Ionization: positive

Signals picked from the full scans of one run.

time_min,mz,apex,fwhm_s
15.62,141.956,5.0e1,5
15.62,696.702,3.9e1,4
15.62,679.628,2.4e1,3
15.63,112.519,7.8e1,6
15.63,541.533,6.1e1,4
15.63,716.695,5.4e1,5
15.63,569.611,4.6e1,4
15.64,664.656,7.4e1,3
15.65,579.577,9.2e1,6
15.65,555.575,7.7e1,3
15.65,718.715,5.2e1,5
15.65,509.495,4.8e1,11
15.65,422.298,3.5e1,5
15.65,531.454,2.1e1,6
15.66,744.715,2.7e1,8
15.67,553.565,9.1e1,3
15.67,642.600,7.3e1,4
15.67,385.354,6.6e1,4
15.67,694.586,1.6e1,3
15.68,508.488,1.0e2,6
15.68,186.984,1.0e2,10
15.68,223.995,1.0e2,11
15.68,146.981,4.3e1,4
15.68,101.514,1.9e1,3
15.69,597.623,6.5e1,4
15.69,691.716,4.4e1,4
15.69,698.690,4.3e1,4
15.69,512.517,9.8e1,5
15.69,556.561,6.3e1,7
15.69,139.986,6.2e1,4
15.69,647.625,5.7e1,6
15.69,517.437,3.5e1,4
15.69,653.572,2.1e1,3
15.70,675.684,6.4e1,6
15.70,535.495,5.7e1,5
15.70,140.998,5.3e1,3
15.71,664.667,8.2e1,3
15.71,528.533,6.5e1,5
15.71,684.653,5.4e1,4
15.71,521.489,5.1e1,7
15.71,663.638,4.9e1,3
15.72,619.584,8.2e1,4
15.72,938.601,6.3e1,4
15.72,533.489,4.2e1,5
15.73,182.976,9.3e1,5
15.73,572.529,8.2e1,9
15.73,502.418,2.4e1,2
15.73,243.878,2.1e1,4
15.74,498.510,1.0e2,5
15.74,666.670,8.1e1,6
15.74,682.683,4.4e1,6
15.74,145.967,3.3e1,5
15.74,717.711,3.3e1,5
15.74,483.463,3.1e1,4
15.75,139.994,7.6e1,9
15.75,112.521,7.2e1,3
15.75,938.586,5.7e1,4
15.75,486.505,3.6e1,3
15.75,101.511,3.1e1,7
15.75,493.464,2.6e1,6
15.76,635.656,8.4e1,7
15.76,713.686,1.5e1,5
15.77,657.581,3.7e1,4
15.78,504.455,4.5e1,6
15.79,658.638,9.1e1,7
15.79,555.558,8.1e1,5
15.79,549.519,8.0e1,3
15.79,708.717,3.8e1,3
15.80,141.967,8.7e1,4
15.80,143.964,6.6e1,14
15.80,485.347,4.0e1,4
15.80,579.579,1.0e2,5
15.80,607.609,1.0e2,3
15.80,595.597,9.7e1,5
15.80,689.711,3.7e1,3
15.81,144.984,1.0e2,11
15.81,498.492,7.9e1,4
15.81,649.649,7.4e1,5
15.81,682.613,3.7e1,5
15.81,102.092,2.5e1,11
15.82,525.530,6.8e1,5
15.82,597.596,6.3e1,2
15.82,583.584,5.8e1,4
15.82,112.520,5.6e1,9
15.82,641.590,4.2e1,5
15.83,546.512,9.6e1,5
15.83,560.512,7.6e1,4
15.83,693.666,3.2e1,7
15.84,575.521,8.5e1,3
15.84,635.607,7.3e1,5
15.84,651.656,6.9e1,5
15.85,508.494,1.0e2,14
15.85,635.640,9.5e1,4
15.85,647.643,6.6e1,4
15.85,495.468,3.2e1,4
15.85,103.956,1.9e1,3
15.86,688.675,7.4e1,6
15.86,587.548,5.3e1,4
15.86,110.024,5.2e1,3
15.87,482.480,7.0e1,5
